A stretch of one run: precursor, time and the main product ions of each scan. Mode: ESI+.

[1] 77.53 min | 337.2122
| peak_mz | rel_int |
| ----- | ----- |
| 179.169 | 12 |
| 223.253 | 6 |
| 237.287 | 7 |
| 277.292 | 48 |
| 279.241 | 11 |
| 281.297 | 8 |
| 295.278 | 16 |
| 301.364 | 19 |
| 319.325 | 100 |
| 320.303 | 19 |

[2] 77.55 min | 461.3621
| peak_mz | rel_int |
| ----- | ----- |
| 99.097 | 42 |
| 141.107 | 82 |
| 155.120 | 61 |
| 288.107 | 10 |
| 289.154 | 100 |
| 303.187 | 72 |
| 307.198 | 45 |
| 321.244 | 30 |
| 443.356 | 29 |
| 444.295 | 14 |

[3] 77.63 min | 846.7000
| peak_mz | rel_int |
| ----- | ----- |
| 184.022 | 100 |
| 547.529 | 19 |
| 549.600 | 31 |
| 573.586 | 48 |
| 575.620 | 51 |
| 601.702 | 22 |
| 661.751 | 12 |
| 811.857 | 7 |
| 828.937 | 9 |
| 829.859 | 52 |

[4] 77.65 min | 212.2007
| peak_mz | rel_int |
| ----- | ----- |
| 86.088 | 8 |
| 100.112 | 8 |
| 124.150 | 5 |
| 152.129 | 100 |
| 153.111 | 16 |
| 154.120 | 10 |
| 155.117 | 6 |
| 184.124 | 6 |
| 194.177 | 49 |
| 195.250 | 28 |

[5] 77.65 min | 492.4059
| peak_mz | rel_int |
| ----- | ----- |
| 105.852 | 42 |
| 106.053 | 44 |
| 167.995 | 70 |
| 175.111 | 100 |
| 192.978 | 40 |
| 229.880 | 40 |
| 239.202 | 50 |
| 336.723 | 43 |
| 398.334 | 39 |
| 432.381 | 40 |

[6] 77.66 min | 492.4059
| peak_mz | rel_int |
| ----- | ----- |
| 416.425 | 8 |
| 432.460 | 17 |
| 433.388 | 15 |
| 434.372 | 18 |
| 435.420 | 9 |
| 447.444 | 49 |
| 474.482 | 100 |
| 475.458 | 81 |
| 476.445 | 6 |
| 484.095 | 9 |

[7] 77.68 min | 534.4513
| peak_mz | rel_int |
| ----- | ----- |
| 293.358 | 100 |
| 368.011 | 77 |

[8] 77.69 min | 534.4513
| peak_mz | rel_int |
| ----- | ----- |
| 446.842 | 6 |
| 447.533 | 11 |
| 473.434 | 13 |
| 474.488 | 25 |
| 475.378 | 12 |
| 476.411 | 14 |
| 499.348 | 12 |
| 516.523 | 100 |
| 517.549 | 62 |
| 518.477 | 9 |

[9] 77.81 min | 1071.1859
| peak_mz | rel_int |
| ----- | ----- |
| 889.476 | 5 |
| 996.982 | 5 |
| 1011.437 | 17 |
| 1012.571 | 6 |
| 1014.923 | 5 |
| 1024.982 | 6 |
| 1027.460 | 5 |
| 1036.016 | 11 |
| 1053.183 | 60 |
| 1054.322 | 100 |

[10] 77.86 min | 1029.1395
| peak_mz | rel_int |
| ----- | ----- |
| 762.769 | 7 |
| 843.824 | 6 |
| 939.814 | 5 |
| 955.706 | 7 |
| 969.086 | 16 |
| 970.258 | 16 |
| 971.297 | 6 |
| 999.303 | 9 |
| 1011.151 | 100 |
| 1012.236 | 74 |

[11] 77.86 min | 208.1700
| peak_mz | rel_int |
| ----- | ----- |
| 148.112 | 1 |
| 166.086 | 1 |
| 166.123 | 1 |
| 166.159 | 1 |
| 190.123 | 1 |
| 190.159 | 1 |
| 208.170 | 100 |

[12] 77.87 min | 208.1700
| peak_mz | rel_int |
| ----- | ----- |
| 107.110 | 5 |
| 123.020 | 13 |
| 138.139 | 9 |
| 150.123 | 25 |
| 151.069 | 13 |
| 163.212 | 15 |
| 164.061 | 15 |
| 167.174 | 7 |
| 191.205 | 100 |

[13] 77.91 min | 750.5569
| peak_mz | rel_int |
| ----- | ----- |
| 361.278 | 13 |
| 364.354 | 55 |
| 365.375 | 15 |
| 387.379 | 31 |
| 390.301 | 72 |
| 609.686 | 20 |
| 626.789 | 22 |
| 707.669 | 16 |
| 732.796 | 100 |
| 733.737 | 19 |

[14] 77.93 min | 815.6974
| peak_mz | rel_int |
| ----- | ----- |
| 184.045 | 100 |
| 184.917 | 5 |
| 630.752 | 1 |
| 738.833 | 1 |
| 755.814 | 2 |
| 757.651 | 2 |
| 772.658 | 1 |
| 779.947 | 1 |
| 797.805 | 31 |
| 798.901 | 1 |

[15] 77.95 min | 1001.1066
| peak_mz | rel_int |
| ----- | ----- |
| 879.916 | 9 |
| 913.691 | 9 |
| 939.291 | 9 |
| 940.971 | 28 |
| 941.978 | 12 |
| 957.113 | 12 |
| 965.075 | 16 |
| 966.497 | 13 |
| 983.141 | 51 |
| 984.069 | 100 |

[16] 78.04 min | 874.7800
| peak_mz | rel_int |
| ----- | ----- |
| 573.692 | 5 |
| 575.668 | 97 |
| 576.970 | 4 |
| 577.677 | 62 |
| 601.680 | 100 |
| 603.673 | 21 |
| 689.803 | 5 |
| 840.032 | 9 |
| 856.981 | 3 |
| 857.945 | 74 |

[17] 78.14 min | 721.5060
| peak_mz | rel_int |
| ----- | ----- |
| 95.086 | 2 |
| 109.101 | 1 |
| 125.000 | 2 |
| 184.073 | 100 |
| 185.077 | 9 |
| 338.379 | 4 |
| 469.196 | 2 |
| 594.655 | 4 |
| 595.656 | 1 |
| 623.493 | 2 |

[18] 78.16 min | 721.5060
| peak_mz | rel_int |
| ----- | ----- |
| 184.100 | 80 |
| 566.728 | 21 |
| 594.794 | 19 |
| 595.545 | 33 |
| 623.553 | 23 |
| 661.656 | 42 |
| 663.662 | 23 |
| 703.005 | 39 |
| 703.919 | 100 |
| 704.707 | 49 |

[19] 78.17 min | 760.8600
| peak_mz | rel_int |
| ----- | ----- |
| 125.000 | 1 |
| 184.073 | 28 |
| 760.864 | 100 |

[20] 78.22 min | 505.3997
| peak_mz | rel_int |
| ----- | ----- |
| 383.398 | 9 |
| 443.432 | 7 |
| 445.298 | 15 |
| 447.371 | 23 |
| 474.195 | 7 |
| 477.521 | 9 |
| 487.571 | 100 |
| 488.536 | 26 |
| 496.968 | 9 |
| 497.856 | 7 |

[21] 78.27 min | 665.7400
| peak_mz | rel_int |
| ----- | ----- |
| 552.543 | 6 |
| 553.490 | 14 |
| 608.628 | 24 |
| 609.577 | 100 |
| 646.899 | 41 |
| 647.831 | 55 |
| 648.804 | 27 |

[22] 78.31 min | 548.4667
| peak_mz | rel_int |
| ----- | ----- |
| 305.265 | 7 |
| 461.487 | 6 |
| 475.473 | 7 |
| 488.426 | 8 |
| 489.353 | 11 |
| 490.423 | 13 |
| 502.507 | 11 |
| 512.597 | 7 |
| 530.600 | 100 |
| 531.489 | 63 |

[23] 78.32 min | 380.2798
| peak_mz | rel_int |
| ----- | ----- |
| 307.365 | 9 |
| 320.247 | 28 |
| 321.256 | 20 |
| 322.258 | 16 |
| 334.030 | 9 |
| 336.240 | 10 |
| 344.279 | 11 |
| 345.202 | 15 |
| 362.329 | 100 |
| 363.323 | 66 |

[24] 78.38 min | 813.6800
| peak_mz | rel_int |
| ----- | ----- |
| 184.094 | 100 |
| 185.142 | 4 |
| 628.701 | 3 |
| 701.855 | 2 |
| 728.812 | 2 |
| 753.635 | 4 |
| 754.801 | 5 |
| 755.730 | 3 |
| 795.868 | 33 |
| 796.729 | 2 |

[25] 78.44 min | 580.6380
| peak_mz | rel_int |
| ----- | ----- |
| 324.333 | 11 |
| 520.487 | 11 |
| 521.461 | 10 |
| 562.707 | 95 |
| 563.664 | 100 |

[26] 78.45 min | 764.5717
| peak_mz | rel_int |
| ----- | ----- |
| 93.070 | 2 |
| 95.085 | 2 |
| 102.128 | 25 |
| 109.101 | 3 |
| 125.000 | 2 |
| 184.073 | 100 |
| 185.077 | 22 |
| 186.077 | 10 |
| 623.502 | 16 |
| 640.589 | 3 |

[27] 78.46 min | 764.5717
| peak_mz | rel_int |
| ----- | ----- |
| 184.088 | 7 |
| 465.500 | 6 |
| 467.530 | 5 |
| 623.587 | 100 |
| 640.819 | 6 |
| 704.439 | 9 |
| 706.745 | 5 |
| 721.935 | 4 |
| 746.552 | 30 |
| 747.677 | 22 |

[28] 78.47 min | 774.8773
| peak_mz | rel_int |
| ----- | ----- |
| 184.074 | 1 |
| 774.880 | 100 |

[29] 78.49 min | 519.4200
| peak_mz | rel_int |
| ----- | ----- |
| 95.086 | 60 |
| 97.101 | 51 |
| 109.101 | 100 |
| 123.117 | 85 |
| 151.147 | 53 |
| 195.100 | 69 |
| 253.140 | 48 |
| 255.122 | 61 |
| 281.268 | 50 |
| 327.177 | 36 |

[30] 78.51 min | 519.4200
| peak_mz | rel_int |
| ----- | ----- |
| 387.392 | 8 |
| 443.462 | 8 |
| 445.469 | 8 |
| 459.393 | 26 |
| 460.395 | 8 |
| 461.344 | 27 |
| 473.381 | 9 |
| 483.581 | 15 |
| 501.567 | 100 |
| 502.521 | 27 |

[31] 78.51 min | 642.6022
| peak_mz | rel_int |
| ----- | ----- |
| 95.086 | 10 |
| 109.101 | 8 |
| 111.117 | 6 |
| 123.080 | 6 |
| 137.136 | 6 |
| 232.985 | 6 |
| 255.232 | 16 |
| 404.930 | 6 |
| 525.586 | 9 |
| 642.594 | 100 |

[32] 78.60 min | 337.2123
| peak_mz | rel_int |
| ----- | ----- |
| 223.227 | 6 |
| 238.231 | 8 |
| 277.209 | 37 |
| 279.233 | 13 |
| 281.246 | 6 |
| 293.263 | 7 |
| 295.249 | 11 |
| 301.265 | 8 |
| 319.308 | 100 |
| 320.391 | 22 |

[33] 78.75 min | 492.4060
| peak_mz | rel_int |
| ----- | ----- |
| 405.137 | 11 |
| 433.386 | 19 |
| 434.363 | 31 |
| 435.381 | 8 |
| 447.287 | 60 |
| 448.922 | 12 |
| 457.485 | 15 |
| 474.499 | 100 |
| 475.409 | 71 |
| 483.924 | 9 |

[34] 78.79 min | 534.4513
| peak_mz | rel_int |
| ----- | ----- |
| 106.914 | 100 |
| 131.051 | 65 |
| 218.052 | 85 |
| 249.727 | 70 |
| 280.945 | 81 |
| 355.912 | 74 |
| 402.878 | 99 |
| 415.868 | 91 |
| 440.158 | 80 |
| 469.485 | 79 |

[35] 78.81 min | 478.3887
| peak_mz | rel_int |
| ----- | ----- |
| 337.387 | 22 |
| 416.502 | 15 |
| 418.375 | 34 |
| 419.310 | 26 |
| 420.154 | 20 |
| 421.378 | 15 |
| 442.493 | 28 |
| 443.472 | 15 |
| 460.444 | 100 |
| 461.371 | 86 |

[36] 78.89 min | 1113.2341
| peak_mz | rel_int |
| ----- | ----- |
| 673.849 | 9 |
| 871.205 | 9 |
| 984.053 | 9 |
| 1000.405 | 8 |
| 1053.236 | 16 |
| 1070.807 | 10 |
| 1074.948 | 8 |
| 1077.265 | 10 |
| 1095.194 | 100 |
| 1096.371 | 7 |

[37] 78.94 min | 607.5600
| peak_mz | rel_int |
| ----- | ----- |
| 137.093 | 3 |
| 249.261 | 7 |
| 267.265 | 26 |
| 495.468 | 6 |
| 547.485 | 5 |
| 549.496 | 4 |
| 551.414 | 68 |
| 588.911 | 3 |
| 589.651 | 15 |
| 590.812 | 100 |

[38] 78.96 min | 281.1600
| peak_mz | rel_int |
| ----- | ----- |
| 148.985 | 9 |
| 150.040 | 10 |
| 151.096 | 12 |
| 205.031 | 21 |
| 206.084 | 48 |
| 207.083 | 100 |
| 221.165 | 10 |
| 235.219 | 8 |
| 263.218 | 46 |
| 264.167 | 12 |

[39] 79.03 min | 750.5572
| peak_mz | rel_int |
| ----- | ----- |
| 361.358 | 24 |
| 364.266 | 95 |
| 387.296 | 48 |
| 390.342 | 100 |
| 609.595 | 29 |
| 626.678 | 32 |
| 652.701 | 29 |
| 707.667 | 24 |
| 732.688 | 95 |
| 733.766 | 28 |

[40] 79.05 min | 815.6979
| peak_mz | rel_int |
| ----- | ----- |
| 184.067 | 100 |
| 184.983 | 4 |
| 559.622 | 1 |
| 630.729 | 1 |
| 674.777 | 2 |
| 755.797 | 2 |
| 757.756 | 3 |
| 771.958 | 1 |
| 797.840 | 32 |
| 798.789 | 2 |

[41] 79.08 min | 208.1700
| peak_mz | rel_int |
| ----- | ----- |
| 116.085 | 12 |
| 121.139 | 6 |
| 150.006 | 6 |
| 152.045 | 7 |
| 166.182 | 100 |
| 167.105 | 33 |
| 168.149 | 7 |
| 191.160 | 76 |
| 192.126 | 28 |
| 193.114 | 11 |

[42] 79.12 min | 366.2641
| peak_mz | rel_int |
| ----- | ----- |
| 193.238 | 9 |
| 279.224 | 17 |
| 304.379 | 9 |
| 306.286 | 49 |
| 308.197 | 34 |
| 309.063 | 13 |
| 324.224 | 18 |
| 325.220 | 15 |
| 348.321 | 70 |
| 349.384 | 100 |

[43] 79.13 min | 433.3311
| peak_mz | rel_int |
| ----- | ----- |
| 85.109 | 32 |
| 127.127 | 66 |
| 141.122 | 67 |
| 275.146 | 100 |
| 289.135 | 91 |
| 307.194 | 24 |
| 320.974 | 75 |
| 322.982 | 49 |
| 415.319 | 45 |
| 416.294 | 28 |

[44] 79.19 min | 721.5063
| peak_mz | rel_int |
| ----- | ----- |
| 95.086 | 2 |
| 109.101 | 1 |
| 146.982 | 1 |
| 181.085 | 1 |
| 184.073 | 100 |
| 185.077 | 11 |
| 469.195 | 2 |
| 533.378 | 1 |
| 595.326 | 1 |
| 601.521 | 1 |

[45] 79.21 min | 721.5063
| peak_mz | rel_int |
| ----- | ----- |
| 184.094 | 91 |
| 595.520 | 35 |
| 597.634 | 20 |
| 623.727 | 47 |
| 661.618 | 37 |
| 662.741 | 21 |
| 663.571 | 19 |
| 702.870 | 48 |
| 703.782 | 100 |
| 704.810 | 55 |

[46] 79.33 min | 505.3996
| peak_mz | rel_int |
| ----- | ----- |
| 123.123 | 8 |
| 368.336 | 10 |
| 417.320 | 10 |
| 445.330 | 9 |
| 459.549 | 8 |
| 461.326 | 11 |
| 469.508 | 13 |
| 487.509 | 100 |
| 488.436 | 32 |
| 496.942 | 12 |

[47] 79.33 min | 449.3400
| peak_mz | rel_int |
| ----- | ----- |
| 141.179 | 63 |
| 142.132 | 68 |
| 289.216 | 50 |
| 290.206 | 78 |
| 291.282 | 54 |
| 309.252 | 19 |
| 389.272 | 27 |
| 391.214 | 23 |
| 431.500 | 100 |
| 432.495 | 25 |

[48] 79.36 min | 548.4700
| peak_mz | rel_int |
| ----- | ----- |
| 461.497 | 10 |
| 488.472 | 10 |
| 489.358 | 20 |
| 490.432 | 14 |
| 502.766 | 12 |
| 513.503 | 14 |
| 530.565 | 100 |
| 531.540 | 90 |
| 532.522 | 10 |
| 539.881 | 13 |

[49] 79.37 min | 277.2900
| peak_mz | rel_int |
| ----- | ----- |
| 132.138 | 44 |
| 146.154 | 100 |
| 149.023 | 1 |
| 221.117 | 4 |

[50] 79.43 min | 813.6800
| peak_mz | rel_int |
| ----- | ----- |
| 184.056 | 100 |
| 184.940 | 2 |
| 585.669 | 1 |
| 628.821 | 3 |
| 728.713 | 4 |
| 753.712 | 2 |
| 754.724 | 4 |
| 755.683 | 3 |
| 795.825 | 27 |
| 796.912 | 2 |

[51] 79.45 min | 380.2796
| peak_mz | rel_int |
| ----- | ----- |
| 320.249 | 30 |
| 321.288 | 36 |
| 322.271 | 19 |
| 323.249 | 11 |
| 334.318 | 17 |
| 336.270 | 11 |
| 337.228 | 10 |
| 345.396 | 15 |
| 362.344 | 100 |
| 363.318 | 70 |

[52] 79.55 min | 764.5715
| peak_mz | rel_int |
| ----- | ----- |
| 95.086 | 4 |
| 102.128 | 22 |
| 109.101 | 3 |
| 123.117 | 2 |
| 124.999 | 2 |
| 184.073 | 100 |
| 185.077 | 29 |
| 186.078 | 8 |
| 623.504 | 14 |
| 640.602 | 7 |

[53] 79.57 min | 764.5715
| peak_mz | rel_int |
| ----- | ----- |
| 184.147 | 17 |
| 491.431 | 6 |
| 493.519 | 8 |
| 623.638 | 100 |
| 640.727 | 9 |
| 704.771 | 7 |
| 705.711 | 6 |
| 745.947 | 6 |
| 746.785 | 26 |
| 747.691 | 21 |

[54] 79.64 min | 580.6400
| peak_mz | rel_int |
| ----- | ----- |
| 301.335 | 13 |
| 302.215 | 11 |
| 520.506 | 12 |
| 521.412 | 8 |
| 522.510 | 9 |
| 545.556 | 9 |
| 562.744 | 82 |
| 563.646 | 100 |

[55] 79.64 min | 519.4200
| peak_mz | rel_int |
| ----- | ----- |
| 95.086 | 65 |
| 97.102 | 64 |
| 109.102 | 90 |
| 123.117 | 82 |
| 195.098 | 88 |
| 253.140 | 70 |
| 255.122 | 66 |
| 313.163 | 59 |
| 387.201 | 49 |
| 445.242 | 100 |

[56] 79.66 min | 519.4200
| peak_mz | rel_int |
| ----- | ----- |
| 255.209 | 5 |
| 387.400 | 7 |
| 403.429 | 7 |
| 443.249 | 5 |
| 445.352 | 11 |
| 459.362 | 27 |
| 461.436 | 12 |
| 501.529 | 100 |
| 502.431 | 23 |
| 510.608 | 5 |

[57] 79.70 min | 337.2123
| peak_mz | rel_int |
| ----- | ----- |
| 179.040 | 5 |
| 208.223 | 5 |
| 249.165 | 12 |
| 263.273 | 8 |
| 277.187 | 39 |
| 277.959 | 7 |
| 279.329 | 11 |
| 295.291 | 21 |
| 319.319 | 100 |
| 320.340 | 26 |

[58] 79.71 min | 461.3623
| peak_mz | rel_int |
| ----- | ----- |
| 85.111 | 34 |
| 99.105 | 32 |
| 141.097 | 66 |
| 155.093 | 59 |
| 289.142 | 100 |
| 303.118 | 89 |
| 307.233 | 36 |
| 321.236 | 30 |
| 403.239 | 12 |
| 443.374 | 38 |

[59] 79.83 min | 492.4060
| peak_mz | rel_int |
| ----- | ----- |
| 95.086 | 40 |
| 109.101 | 31 |
| 135.115 | 27 |
| 142.018 | 22 |
| 167.994 | 38 |
| 175.112 | 53 |
| 205.072 | 22 |
| 270.243 | 100 |
| 322.750 | 21 |
| 487.307 | 23 |

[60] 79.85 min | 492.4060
| peak_mz | rel_int |
| ----- | ----- |
| 432.318 | 45 |
| 433.327 | 26 |
| 434.353 | 22 |
| 435.299 | 12 |
| 447.419 | 92 |
| 456.320 | 17 |
| 457.280 | 18 |
| 474.464 | 100 |
| 475.379 | 93 |
| 484.283 | 12 |

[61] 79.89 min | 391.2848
| peak_mz | rel_int |
| ----- | ----- |
| 113.115 | 34 |
| 149.052 | 86 |
| 149.970 | 4 |
| 167.072 | 20 |
| 251.195 | 1 |
| 261.216 | 20 |
| 279.204 | 100 |
| 280.191 | 1 |
| 373.442 | 3 |

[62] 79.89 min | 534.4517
| peak_mz | rel_int |
| ----- | ----- |
| 90.104 | 88 |
| 117.032 | 84 |
| 135.050 | 68 |
| 499.609 | 79 |
| 501.396 | 100 |

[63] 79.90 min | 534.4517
| peak_mz | rel_int |
| ----- | ----- |
| 237.259 | 12 |
| 446.416 | 12 |
| 447.449 | 28 |
| 473.570 | 13 |
| 474.397 | 26 |
| 475.428 | 28 |
| 476.529 | 29 |
| 516.531 | 100 |
| 517.462 | 80 |
| 518.412 | 11 |

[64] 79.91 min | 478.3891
| peak_mz | rel_int |
| ----- | ----- |
| 391.401 | 17 |
| 418.242 | 22 |
| 419.197 | 29 |
| 420.343 | 29 |
| 421.260 | 9 |
| 433.383 | 12 |
| 443.323 | 19 |
| 460.343 | 100 |
| 461.316 | 73 |
| 469.804 | 10 |

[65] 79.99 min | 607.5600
| peak_mz | rel_int |
| ----- | ----- |
| 249.254 | 6 |
| 267.298 | 40 |
| 296.341 | 6 |
| 495.451 | 10 |
| 519.457 | 4 |
| 547.536 | 8 |
| 549.586 | 4 |
| 551.467 | 91 |
| 589.673 | 17 |
| 590.791 | 100 |

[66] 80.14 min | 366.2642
| peak_mz | rel_int |
| ----- | ----- |
| 279.322 | 9 |
| 305.271 | 8 |
| 306.293 | 35 |
| 307.290 | 9 |
| 308.312 | 18 |
| 309.187 | 14 |
| 320.276 | 8 |
| 331.324 | 14 |
| 348.321 | 100 |
| 349.374 | 92 |

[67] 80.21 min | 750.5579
| peak_mz | rel_int |
| ----- | ----- |
| 364.359 | 91 |
| 365.334 | 20 |
| 387.405 | 35 |
| 390.397 | 81 |
| 609.725 | 23 |
| 626.890 | 62 |
| 652.656 | 26 |
| 690.760 | 25 |
| 732.792 | 100 |
| 733.884 | 45 |

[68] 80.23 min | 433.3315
| peak_mz | rel_int |
| ----- | ----- |
| 98.984 | 100 |
| 109.101 | 2 |
| 149.023 | 19 |
| 154.120 | 5 |
| 155.124 | 1 |
| 197.081 | 2 |
| 208.953 | 11 |
| 210.950 | 17 |
| 216.883 | 1 |
| 433.338 | 5 |

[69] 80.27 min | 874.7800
| peak_mz | rel_int |
| ----- | ----- |
| 184.063 | 5 |
| 573.668 | 5 |
| 575.632 | 96 |
| 577.652 | 68 |
| 601.678 | 100 |
| 603.694 | 22 |
| 689.792 | 10 |
| 839.926 | 9 |
| 857.049 | 6 |
| 857.933 | 81 |

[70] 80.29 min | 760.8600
| peak_mz | rel_int |
| ----- | ----- |
| 184.073 | 17 |
| 760.864 | 100 |

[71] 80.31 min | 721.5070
| peak_mz | rel_int |
| ----- | ----- |
| 95.085 | 2 |
| 97.102 | 2 |
| 125.000 | 2 |
| 146.982 | 2 |
| 181.084 | 1 |
| 184.073 | 100 |
| 185.077 | 7 |
| 469.202 | 1 |
| 575.499 | 1 |
| 623.493 | 2 |

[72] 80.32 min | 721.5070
| peak_mz | rel_int |
| ----- | ----- |
| 184.011 | 70 |
| 595.482 | 28 |
| 597.617 | 17 |
| 606.756 | 25 |
| 623.557 | 61 |
| 661.467 | 64 |
| 663.516 | 25 |
| 702.784 | 32 |
| 703.645 | 100 |
| 704.670 | 49 |

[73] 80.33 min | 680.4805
| peak_mz | rel_int |
| ----- | ----- |
| 109.101 | 16 |
| 123.043 | 16 |
| 184.072 | 39 |
| 311.294 | 26 |
| 550.315 | 57 |
| 568.323 | 18 |
| 606.380 | 100 |
| 624.387 | 15 |
| 662.439 | 33 |
| 662.676 | 31 |

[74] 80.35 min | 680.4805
| peak_mz | rel_int |
| ----- | ----- |
| 617.465 | 4 |
| 620.688 | 10 |
| 621.514 | 11 |
| 622.588 | 11 |
| 623.966 | 7 |
| 624.645 | 23 |
| 644.656 | 10 |
| 645.541 | 8 |
| 662.684 | 100 |
| 663.656 | 65 |

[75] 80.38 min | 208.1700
| peak_mz | rel_int |
| ----- | ----- |
| 87.104 | 10 |
| 148.196 | 24 |
| 149.177 | 11 |
| 150.155 | 15 |
| 152.036 | 14 |
| 163.118 | 16 |
| 166.166 | 90 |
| 167.173 | 36 |
| 190.137 | 95 |
| 191.114 | 100 |

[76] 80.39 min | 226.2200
| peak_mz | rel_int |
| ----- | ----- |
| 58.053 | 5 |
| 153.179 | 5 |
| 166.174 | 100 |
| 167.206 | 14 |
| 180.194 | 10 |
| 181.120 | 8 |
| 184.182 | 15 |
| 185.053 | 16 |
| 192.224 | 5 |
| 208.219 | 62 |

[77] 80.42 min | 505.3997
| peak_mz | rel_int |
| ----- | ----- |
| 297.090 | 7 |
| 417.163 | 7 |
| 443.455 | 6 |
| 445.351 | 24 |
| 447.270 | 8 |
| 469.467 | 7 |
| 477.671 | 7 |
| 487.458 | 100 |
| 488.517 | 32 |
| 497.094 | 18 |

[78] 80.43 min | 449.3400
| peak_mz | rel_int |
| ----- | ----- |
| 141.114 | 96 |
| 143.139 | 16 |
| 290.199 | 95 |
| 291.230 | 87 |
| 308.242 | 28 |
| 309.224 | 30 |
| 389.368 | 28 |
| 391.210 | 36 |
| 431.360 | 100 |
| 432.208 | 16 |

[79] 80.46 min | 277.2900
| peak_mz | rel_int |
| ----- | ----- |
| 132.138 | 44 |
| 146.154 | 100 |
| 149.023 | 1 |
| 221.117 | 4 |

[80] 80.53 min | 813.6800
| peak_mz | rel_int |
| ----- | ----- |
| 184.017 | 100 |
| 184.982 | 3 |
| 628.713 | 3 |
| 728.473 | 3 |
| 753.737 | 3 |
| 754.636 | 5 |
| 755.680 | 3 |
| 777.939 | 1 |
| 795.800 | 30 |
| 796.839 | 3 |

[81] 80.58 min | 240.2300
| peak_mz | rel_int |
| ----- | ----- |
| 141.158 | 17 |
| 166.164 | 9 |
| 169.217 | 10 |
| 180.143 | 100 |
| 181.214 | 41 |
| 182.062 | 47 |
| 194.238 | 9 |
| 198.167 | 17 |
| 222.229 | 62 |
| 223.150 | 44 |

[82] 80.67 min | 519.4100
| peak_mz | rel_int |
| ----- | ----- |
| 427.348 | 6 |
| 445.426 | 9 |
| 457.352 | 6 |
| 459.330 | 31 |
| 460.822 | 18 |
| 461.541 | 35 |
| 475.540 | 6 |
| 501.554 | 100 |
| 502.538 | 28 |
| 510.828 | 7 |

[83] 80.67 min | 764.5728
| peak_mz | rel_int |
| ----- | ----- |
| 95.086 | 4 |
| 102.128 | 20 |
| 109.102 | 3 |
| 124.999 | 2 |
| 146.982 | 2 |
| 184.073 | 100 |
| 185.077 | 23 |
| 186.078 | 8 |
| 623.504 | 9 |
| 640.603 | 5 |

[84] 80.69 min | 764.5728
| peak_mz | rel_int |
| ----- | ----- |
| 184.089 | 13 |
| 465.489 | 6 |
| 623.659 | 100 |
| 640.838 | 17 |
| 704.658 | 10 |
| 705.640 | 10 |
| 706.635 | 8 |
| 745.963 | 8 |
| 746.769 | 40 |
| 747.739 | 18 |

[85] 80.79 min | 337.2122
| peak_mz | rel_int |
| ----- | ----- |
| 179.166 | 11 |
| 249.244 | 8 |
| 277.141 | 49 |
| 279.264 | 20 |
| 291.294 | 8 |
| 293.279 | 13 |
| 295.349 | 23 |
| 301.370 | 15 |
| 319.355 | 100 |
| 320.299 | 39 |

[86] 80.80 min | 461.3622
| peak_mz | rel_int |
| ----- | ----- |
| 123.081 | 4 |
| 131.822 | 3 |
| 149.023 | 100 |
| 167.034 | 3 |
| 181.084 | 5 |
| 195.098 | 3 |
| 197.079 | 4 |
| 255.121 | 11 |
| 269.137 | 5 |
| 461.369 | 9 |

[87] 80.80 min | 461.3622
| peak_mz | rel_int |
| ----- | ----- |
| 141.088 | 79 |
| 149.072 | 13 |
| 155.113 | 53 |
| 289.172 | 100 |
| 303.256 | 85 |
| 307.257 | 41 |
| 321.289 | 33 |
| 403.300 | 19 |
| 443.350 | 37 |
| 444.361 | 12 |

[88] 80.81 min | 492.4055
| peak_mz | rel_int |
| ----- | ----- |
| 109.101 | 17 |
| 169.012 | 15 |
| 175.112 | 53 |
| 179.912 | 15 |
| 217.036 | 17 |
| 224.020 | 24 |
| 236.074 | 16 |
| 252.274 | 14 |
| 270.243 | 100 |
| 482.413 | 15 |

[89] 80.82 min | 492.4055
| peak_mz | rel_int |
| ----- | ----- |
| 405.321 | 14 |
| 432.438 | 22 |
| 433.401 | 29 |
| 434.372 | 25 |
| 447.411 | 100 |
| 449.449 | 9 |
| 450.358 | 9 |
| 456.416 | 13 |
| 474.459 | 96 |
| 475.427 | 75 |

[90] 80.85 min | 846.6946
| peak_mz | rel_int |
| ----- | ----- |
| 184.088 | 100 |
| 547.694 | 13 |
| 549.522 | 14 |
| 573.754 | 24 |
| 575.731 | 27 |
| 601.640 | 7 |
| 661.756 | 15 |
| 786.635 | 7 |
| 828.757 | 11 |
| 829.931 | 21 |

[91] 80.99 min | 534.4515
| peak_mz | rel_int |
| ----- | ----- |
| 132.889 | 86 |
| 168.793 | 91 |
| 188.845 | 96 |
| 203.217 | 74 |
| 205.077 | 77 |
| 283.917 | 88 |
| 330.762 | 69 |
| 347.409 | 79 |
| 401.069 | 100 |
| 412.976 | 78 |

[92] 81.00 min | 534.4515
| peak_mz | rel_int |
| ----- | ----- |
| 447.377 | 9 |
| 461.309 | 12 |
| 470.548 | 9 |
| 474.347 | 23 |
| 475.169 | 19 |
| 476.232 | 27 |
| 477.290 | 10 |
| 499.418 | 22 |
| 516.481 | 100 |
| 517.403 | 82 |

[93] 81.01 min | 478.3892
| peak_mz | rel_int |
| ----- | ----- |
| 391.302 | 23 |
| 418.333 | 19 |
| 419.302 | 25 |
| 420.254 | 23 |
| 433.405 | 10 |
| 435.423 | 9 |
| 442.359 | 10 |
| 460.397 | 100 |
| 461.312 | 66 |
| 469.486 | 12 |

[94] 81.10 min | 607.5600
| peak_mz | rel_int |
| ----- | ----- |
| 137.161 | 5 |
| 151.160 | 3 |
| 249.295 | 9 |
| 267.335 | 38 |
| 495.418 | 11 |
| 547.317 | 5 |
| 548.677 | 3 |
| 551.463 | 100 |
| 589.646 | 18 |
| 590.797 | 81 |

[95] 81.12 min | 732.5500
| peak_mz | rel_int |
| ----- | ----- |
| 184.129 | 100 |
| 591.706 | 2 |
| 647.723 | 7 |
| 671.776 | 2 |
| 672.637 | 4 |
| 673.751 | 3 |
| 674.765 | 4 |
| 713.972 | 5 |
| 714.905 | 13 |
| 715.776 | 12 |

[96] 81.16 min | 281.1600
| peak_mz | rel_int |
| ----- | ----- |
| 149.050 | 6 |
| 150.004 | 10 |
| 151.068 | 12 |
| 205.120 | 21 |
| 206.144 | 50 |
| 207.093 | 100 |
| 221.147 | 10 |
| 245.249 | 6 |
| 263.232 | 49 |
| 264.237 | 8 |

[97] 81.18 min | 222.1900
| peak_mz | rel_int |
| ----- | ----- |
| 162.070 | 57 |
| 163.083 | 15 |
| 166.188 | 18 |
| 180.149 | 67 |
| 181.098 | 41 |
| 181.996 | 32 |
| 194.187 | 29 |
| 204.117 | 100 |
| 205.155 | 57 |
| 207.097 | 26 |

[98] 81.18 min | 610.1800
| peak_mz | rel_int |
| ----- | ----- |
| 149.045 | 11 |
| 221.084 | 22 |
| 239.095 | 9 |
| 281.052 | 10 |
| 283.264 | 11 |
| 285.010 | 13 |
| 299.062 | 16 |
| 355.070 | 100 |
| 415.037 | 11 |
| 591.663 | 14 |

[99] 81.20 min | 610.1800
| peak_mz | rel_int |
| ----- | ----- |
| 221.132 | 4 |
| 267.076 | 3 |
| 281.136 | 4 |
| 355.178 | 100 |
| 371.213 | 6 |
| 577.231 | 5 |
| 591.752 | 16 |
| 592.701 | 14 |
| 593.524 | 8 |

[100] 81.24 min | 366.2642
| peak_mz | rel_int |
| ----- | ----- |
| 237.149 | 10 |
| 279.242 | 40 |
| 303.174 | 12 |
| 306.210 | 11 |
| 307.011 | 13 |
| 308.128 | 15 |
| 309.226 | 15 |
| 320.290 | 12 |
| 348.290 | 98 |
| 349.266 | 100 |

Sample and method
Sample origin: Mus musculus; MERS coronavirus
Mass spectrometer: LTQ Orbitrap Velos
Preparation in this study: MPLEx chloroform/methanol extraction of lung homogenate; lipid (organic) phase analysed by LC-MS/MS on an LTQ Orbitrap Velos, positive mode, HSS T3 column.
Method: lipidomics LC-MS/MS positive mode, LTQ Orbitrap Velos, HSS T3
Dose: 5x10^4 pfu
Strain: C57BL/6J-hDPP4
Material: lung
Time: day 2
Treatment: icMERS-CoV MA1 infection, 5x10^4 pfu
Title: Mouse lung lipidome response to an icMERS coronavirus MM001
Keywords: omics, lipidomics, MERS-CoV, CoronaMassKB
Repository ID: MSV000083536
